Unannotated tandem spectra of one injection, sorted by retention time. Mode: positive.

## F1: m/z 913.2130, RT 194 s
strong (>30%): 285.076 289.071 301.071 439.102 471.092
medium (5-30%): 123.045 139.039 151.039 163.039 286.079 290.074 302.074 303.085 319.081 423.107 440.106 443.098 455.097 459.093 472.095 593.129 609.124

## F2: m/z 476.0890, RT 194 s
strong (>30%): 317.064
medium (5-30%): 86.097 123.041 139.040 153.018 273.071 283.059 285.070 288.013 290.073 290.096 301.072 317.034 318.063 367.071 395.972 396.949 429.097 435.006 438.006
weak (<5%): 345.102 413.110

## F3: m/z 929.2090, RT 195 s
strong (>30%): 289.070 301.071 439.102 471.093 609.123
medium (5-30%): 139.039 151.039 163.040 302.075 319.081 440.107 459.092 472.095 589.133 610.127 759.157
weak (<5%): 290.074 320.086 460.094 473.098 611.129 760.154

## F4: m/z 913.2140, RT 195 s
strong (>30%): 123.045 285.076 289.072 301.070 439.104 455.098 471.093
medium (5-30%): 139.039 151.040 163.040 273.077 286.081 290.073 302.072 303.085 319.077 423.106 424.113 459.092 593.126 609.124 610.131

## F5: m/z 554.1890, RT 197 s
strong (>30%): 250.107
medium (5-30%): 205.050 251.112 262.107 384.145
weak (<5%): 177.054 238.071 252.114 385.148

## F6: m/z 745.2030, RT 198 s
strong (>30%): 123.045 285.076 289.070 291.086 301.071 303.086 423.108
medium (5-30%): 139.040 151.040 163.039 273.076 286.077 290.074 302.075 304.091 424.111 441.117 442.124 443.096 455.095 593.127 594.132

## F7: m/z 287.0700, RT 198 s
strong (>30%): 139.040
medium (5-30%): 123.045 140.043 153.019 163.038 205.050 206.933 206.947 271.056
weak (<5%): 121.027 123.009 135.115 165.052 179.037 204.980 204.998 206.972 207.068 213.049 241.058 249.038 249.060

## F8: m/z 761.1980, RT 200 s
strong (>30%): 289.071 301.071 303.085 319.081 439.101 457.113
medium (5-30%): 139.040 151.040 285.077 290.075 291.085 302.073 304.091 307.079 423.107 441.118 455.101 458.119 459.097 593.129 609.124 610.132

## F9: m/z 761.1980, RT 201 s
strong (>30%): 289.071 301.071 303.086 305.102 439.103 441.118
medium (5-30%): 139.039 151.039 163.041 285.074 287.090 291.086 302.073 304.088 319.081 423.104 442.121 443.133 457.113 471.092 593.129 609.122

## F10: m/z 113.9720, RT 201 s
strong (>30%): 59.073 72.936 73.989 75.026 77.037 95.055
medium (5-30%): 55.933 58.065 72.942 72.959 74.937 90.942 91.054 103.947

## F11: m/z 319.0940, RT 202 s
strong (>30%): 167.034
medium (5-30%): 123.044 147.046 151.039 163.039 165.018 165.055 197.040
weak (<5%): 125.020 138.068 153.016 168.032 169.056 179.031 208.977 212.110 242.109 250.046 274.082 278.046 301.069 303.035

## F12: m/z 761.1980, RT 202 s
strong (>30%): 289.071 301.071 303.086 439.103 441.117 609.123
medium (5-30%): 139.040 151.039 163.040 290.074 291.084 302.073 304.089 305.101 319.081 423.106 440.106 442.123 459.093 471.093 591.148 610.125

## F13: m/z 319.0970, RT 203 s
strong (>30%): 167.034
medium (5-30%): 123.044 147.044 165.056 168.037 197.044
weak (<5%): 165.018 179.033 209.045 301.069 319.095

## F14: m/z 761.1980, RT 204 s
strong (>30%): 289.071 301.070 303.087 439.102 609.125
medium (5-30%): 139.039 151.040 163.040 290.076 291.085 302.074 304.088 305.098 319.080 440.105 441.121 457.111 459.093 471.089 610.125
weak (<5%): 285.075 591.144

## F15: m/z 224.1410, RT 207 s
strong (>30%): 93.070 121.066 165.055
medium (5-30%): 58.065 79.055 97.969 101.950 141.960 166.059
weak (<5%): 60.080 91.056 113.964 119.050 122.072 126.011 137.965 138.971 141.937 142.978 167.067 182.959 209.058

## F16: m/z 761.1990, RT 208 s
strong (>30%): 289.071 301.071 303.087 319.081 439.104 441.119 457.116
medium (5-30%): 139.038 151.038 163.039 285.079 290.074 291.084 302.081 307.080 320.086 423.113 442.121 455.101 458.115 471.091 591.147

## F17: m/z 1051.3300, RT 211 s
strong (>30%): 147.044 303.051 309.097
medium (5-30%): 85.028 129.054 145.049 279.086 291.090 304.054 310.099 441.142 455.157
weak (<5%): 127.039 147.066 148.050 163.061 165.055 279.111 280.085 311.099 442.140 611.145

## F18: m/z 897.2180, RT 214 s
strong (>30%): 123.044 285.076 289.071 423.108 455.096 593.130
medium (5-30%): 139.041 151.041 163.039 273.075 286.080 290.069 301.071 302.077 303.087 424.109 443.095 444.090 456.097 557.151 594.140
weak (<5%): 124.049

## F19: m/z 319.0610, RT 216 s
strong (>30%): 167.034
medium (5-30%): 123.046 139.039 147.045 165.017 165.055 166.062 168.039 197.045 259.079 301.073
weak (<5%): 107.046 141.068 148.048 151.042 153.018 191.035 193.062 207.031 209.041 239.056 273.038

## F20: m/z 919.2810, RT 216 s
strong (>30%): 147.045 303.048 309.097
medium (5-30%): 85.030 129.055 133.049 145.050 148.054 163.061 165.058 275.090 291.089 304.057 310.100 419.134 455.150 456.160 465.099
weak (<5%): 464.093 471.087 509.549 784.240

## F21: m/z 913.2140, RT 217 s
strong (>30%): 285.075 289.072 301.070 439.103 455.097 471.089 609.122
medium (5-30%): 123.045 139.037 163.038 290.075 302.074 303.085 319.079 423.110 425.087 440.106 443.099 459.098 593.131 610.122 743.152

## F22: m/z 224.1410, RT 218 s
strong (>30%): 93.070 165.055
medium (5-30%): 79.056 97.969 101.950 121.065 138.970 141.960 166.061
weak (<5%): 58.065 60.082 119.047 137.965 165.022 166.051

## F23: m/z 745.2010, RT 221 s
strong (>30%): 123.045 285.076 301.071 303.086 423.108 593.126
medium (5-30%): 139.040 151.040 153.019 163.040 273.076 286.077 289.071 291.087 302.072 304.090 305.100 424.111 443.097 443.138 455.097 594.132

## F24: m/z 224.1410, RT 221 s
strong (>30%): 165.055
medium (5-30%): 79.054 93.070 97.970 101.951 121.066 137.964 141.960 165.016 166.059 182.962
weak (<5%): 58.066 94.071 99.969 119.048 122.070 138.963

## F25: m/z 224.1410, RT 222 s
strong (>30%): 93.071 121.065 165.055
medium (5-30%): 79.054 97.969 101.950 141.959 165.022 166.058
weak (<5%): 58.066 60.082 77.040 94.075 99.970 113.964 138.972 142.977 165.012 182.963

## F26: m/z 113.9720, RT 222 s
strong (>30%): 58.064 59.073 72.937 77.033 77.039
medium (5-30%): 90.045 97.992

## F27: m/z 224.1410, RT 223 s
strong (>30%): 93.070 121.066 165.056
medium (5-30%): 79.054 97.970 101.951 141.958 166.059
weak (<5%): 58.065 60.081 91.059 94.073 99.971 113.965 119.051 137.965 182.967

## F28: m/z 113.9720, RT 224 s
strong (>30%): 58.068 59.075 69.069 77.039 89.041 90.047 98.997
medium (5-30%): 72.938 79.054 85.027

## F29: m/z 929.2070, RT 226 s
strong (>30%): 301.070 471.091
medium (5-30%): 139.039 153.019 163.039 289.069 302.072 319.080 439.103 459.093 472.095 609.119 759.149
weak (<5%): 151.040 175.040 303.075 451.100 473.101

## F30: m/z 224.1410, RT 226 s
strong (>30%): 93.070 165.055
medium (5-30%): 79.054 97.968 101.950 121.065 141.960 166.059
weak (<5%): 58.066 60.082 91.055 119.050 137.965 165.124 182.962

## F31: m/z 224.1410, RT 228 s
strong (>30%): 93.070 165.055
medium (5-30%): 79.054 97.969 101.950 119.049 121.066 141.959 166.058
weak (<5%): 58.065 60.082 94.074 99.966 138.969 141.936 142.978 166.067 182.964

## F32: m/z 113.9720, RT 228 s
strong (>30%): 58.064 59.072 69.070 71.067 72.937 77.036 79.052 87.027 91.996 98.980
medium (5-30%): 75.007

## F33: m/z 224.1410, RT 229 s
strong (>30%): 165.055
medium (5-30%): 79.055 93.070 97.970 101.950 119.050 121.066 141.960 166.058
weak (<5%): 58.065 60.082 91.055 122.069 137.959 137.968 138.973 141.934 162.014 182.963

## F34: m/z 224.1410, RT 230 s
strong (>30%): 93.069 165.055
medium (5-30%): 79.056 97.969 101.951 121.064 141.959 166.058
weak (<5%): 58.064 60.082 91.055 94.074 119.051 122.073 137.966 138.969 141.936 142.975 182.962

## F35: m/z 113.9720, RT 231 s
strong (>30%): 58.067 59.072 72.938 77.033 77.040 77.047 89.041
medium (5-30%): 73.055 74.941 75.013 80.932 90.044 92.926 94.013 97.038 98.068 98.963

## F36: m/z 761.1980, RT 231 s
strong (>30%): 301.070 303.086 319.080
medium (5-30%): 123.045 139.039 151.039 285.075 289.070 291.084 302.073 304.089 439.103 459.091 471.091 609.126
weak (<5%): 153.019 305.092 320.084 441.118 455.099 469.113 591.149

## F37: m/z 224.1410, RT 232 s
strong (>30%): 93.070 165.055
medium (5-30%): 60.079 79.055 97.969 101.950 119.050 121.065 137.965 141.960 166.060
weak (<5%): 58.065 91.057 94.074 142.975

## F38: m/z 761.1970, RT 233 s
strong (>30%): 301.072 303.086 319.081
medium (5-30%): 123.046 139.037 151.038 153.014 163.038 285.077 287.092 289.071 291.085 304.087 305.103 307.086 317.058 320.081 423.110 443.094 459.094 471.087 591.142

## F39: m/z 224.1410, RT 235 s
strong (>30%): 93.070 121.066 165.055
medium (5-30%): 79.055 97.969 101.950 141.959 166.057
weak (<5%): 94.072 113.964 119.050 122.068 137.965 142.976 182.960

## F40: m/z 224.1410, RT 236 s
strong (>30%): 93.070 165.055
medium (5-30%): 79.053 97.970 101.950 119.051 121.065 137.967 141.958 166.059
weak (<5%): 60.081 91.054 94.073 99.970 120.054 122.071 138.973 141.934 182.962

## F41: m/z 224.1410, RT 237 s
strong (>30%): 165.054
medium (5-30%): 93.070 97.969 101.950 121.065 141.961 166.058
weak (<5%): 60.081 79.053 94.072 119.049 122.068 137.965 138.970 142.976 182.965

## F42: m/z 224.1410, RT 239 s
strong (>30%): 93.070 121.066 165.055
medium (5-30%): 79.055 97.970 101.950 119.048 166.058
weak (<5%): 58.067 91.054 94.072 113.963 122.068 137.964 141.935 141.959 142.978 182.963

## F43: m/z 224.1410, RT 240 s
strong (>30%): 165.055
medium (5-30%): 79.053 93.069 97.969 101.950 121.065 141.960 166.059
weak (<5%): 58.065 119.050 122.069 137.962 141.934 154.049 172.002 172.013

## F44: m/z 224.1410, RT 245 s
strong (>30%): 165.055
medium (5-30%): 79.056 93.070 97.969 101.951 121.066 166.059
weak (<5%): 58.064 91.055 94.074 119.051 122.070 137.964 141.940 141.956 141.965 182.962

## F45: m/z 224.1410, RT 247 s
strong (>30%): 93.070 165.056
medium (5-30%): 79.055 97.970 101.950 121.065 141.959 166.059
weak (<5%): 58.065 60.082 91.054 119.051 120.056 137.966 138.972 193.990

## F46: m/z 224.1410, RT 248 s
strong (>30%): 165.056
medium (5-30%): 79.055 93.070 97.968 101.951 121.065 141.955 166.059
weak (<5%): 60.081 91.056 119.046 122.068 137.963 138.971 139.044 141.936 155.034 182.957

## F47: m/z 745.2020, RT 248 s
strong (>30%): 303.086
medium (5-30%): 123.045 139.040 151.040 273.077 285.075 286.076 289.068 291.085 301.069 304.088 305.100 441.115 443.096 453.113
weak (<5%): 153.017 163.040 302.073 423.111 455.097 575.154 593.127

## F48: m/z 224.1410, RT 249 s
strong (>30%): 165.055
medium (5-30%): 79.054 93.070 97.969 101.949 121.066 141.961 166.056
weak (<5%): 58.067 60.080 99.968 119.047 122.069 137.963 138.975 141.938 142.975 155.031 182.960

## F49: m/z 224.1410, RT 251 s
strong (>30%): 93.070 121.066 165.056
medium (5-30%): 60.081 79.054 97.970 101.950 141.959 166.058
weak (<5%): 58.065 94.071 98.964 122.070 137.964 138.974 142.977

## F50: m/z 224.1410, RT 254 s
strong (>30%): 165.056
medium (5-30%): 79.053 93.069 97.968 101.950 119.051 121.066 166.059
weak (<5%): 58.065 91.053 94.074 122.068 137.964 138.971 141.962 142.978 167.059 182.962

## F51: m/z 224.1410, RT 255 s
strong (>30%): 93.070 165.056 167.061 195.056
medium (5-30%): 79.053 97.970 101.950 121.066 141.959 166.059 168.064 182.963 185.072
weak (<5%): 60.081 77.039 91.055 94.075 119.050 120.053 137.965 181.150 213.070

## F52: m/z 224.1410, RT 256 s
strong (>30%): 165.055
medium (5-30%): 79.055 93.071 97.969 101.950 121.065 137.966 141.958 166.059 167.063 195.055
weak (<5%): 94.076 122.069 141.935 142.976 168.068

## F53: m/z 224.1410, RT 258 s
strong (>30%): 93.070 121.065 165.055
medium (5-30%): 79.056 97.970 101.950 119.050 141.959 166.059
weak (<5%): 58.065 91.054 94.077 122.067 136.923 137.966 138.972 141.936 142.976 143.934 167.055 167.065 182.966

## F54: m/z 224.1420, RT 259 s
strong (>30%): 93.071 121.066 165.055
medium (5-30%): 79.053 97.969 101.950 166.057
weak (<5%): 58.066 60.081 94.073 119.053 137.966 141.937 141.960 182.959

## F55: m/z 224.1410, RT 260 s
strong (>30%): 121.065 165.056
medium (5-30%): 79.054 93.071 97.969 101.951 166.059
weak (<5%): 58.064 60.081 94.074 103.053 119.049 122.069 137.963 138.967 141.937 141.967 167.066 182.966

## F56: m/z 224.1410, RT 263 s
strong (>30%): 93.070 121.066 165.056
medium (5-30%): 79.053 97.970 101.951 119.049 141.957 166.058
weak (<5%): 58.066 60.083 91.054 122.072 137.964 141.935 142.978 182.957

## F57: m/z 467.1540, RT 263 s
strong (>30%): 131.049 163.039 319.083
medium (5-30%): 132.055 139.039 153.017 164.043 213.091 278.845 287.094 287.132 317.080 320.081
weak (<5%): 115.959 133.056 142.953 145.029 183.034 219.991 335.162 421.074 429.128

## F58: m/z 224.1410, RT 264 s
strong (>30%): 93.070 121.065 165.055
medium (5-30%): 79.054 97.969 101.951 141.958 166.058
weak (<5%): 91.054 97.946 119.049 122.066 138.972 141.935 179.123 182.963

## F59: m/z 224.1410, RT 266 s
strong (>30%): 93.070 121.065 165.055
medium (5-30%): 79.055 97.970 101.950 141.960 166.058
weak (<5%): 58.065 60.081 94.077 119.050 137.965 141.936 142.977 182.966

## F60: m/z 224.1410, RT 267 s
strong (>30%): 93.070 165.055
medium (5-30%): 79.055 97.969 101.951 119.050 121.064 141.961 166.058
weak (<5%): 58.066 91.052 94.073 122.068 137.965 138.970 142.978

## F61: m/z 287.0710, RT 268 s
strong (>30%): 139.037 249.044
medium (5-30%): 59.999 62.935 115.930 117.088 123.045 131.088 138.093 147.048 164.849 165.913 167.039 229.113 241.739 245.952 246.142 247.029 258.062 261.184 264.840 271.162

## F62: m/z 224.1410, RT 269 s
strong (>30%): 93.071 121.065 165.055
medium (5-30%): 79.054 97.970 101.950 119.050 141.960 142.977 154.051 166.059
weak (<5%): 58.065 60.081 91.055 94.073 99.970 122.068 137.966 141.937 182.964

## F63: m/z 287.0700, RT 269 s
strong (>30%): 123.042 139.041 249.050
medium (5-30%): 64.908 113.839 127.042 128.059 162.021 163.045 165.913 166.967 167.034 175.080 176.992 189.196 200.018 200.965 201.032 207.065 223.982 240.118 247.129

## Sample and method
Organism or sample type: Camellia sinensis
Study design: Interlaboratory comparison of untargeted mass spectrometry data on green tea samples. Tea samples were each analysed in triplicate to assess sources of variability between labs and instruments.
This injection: material: green tea
Project: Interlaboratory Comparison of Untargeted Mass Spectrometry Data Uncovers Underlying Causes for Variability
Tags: natural products, green tea, comparison
Repository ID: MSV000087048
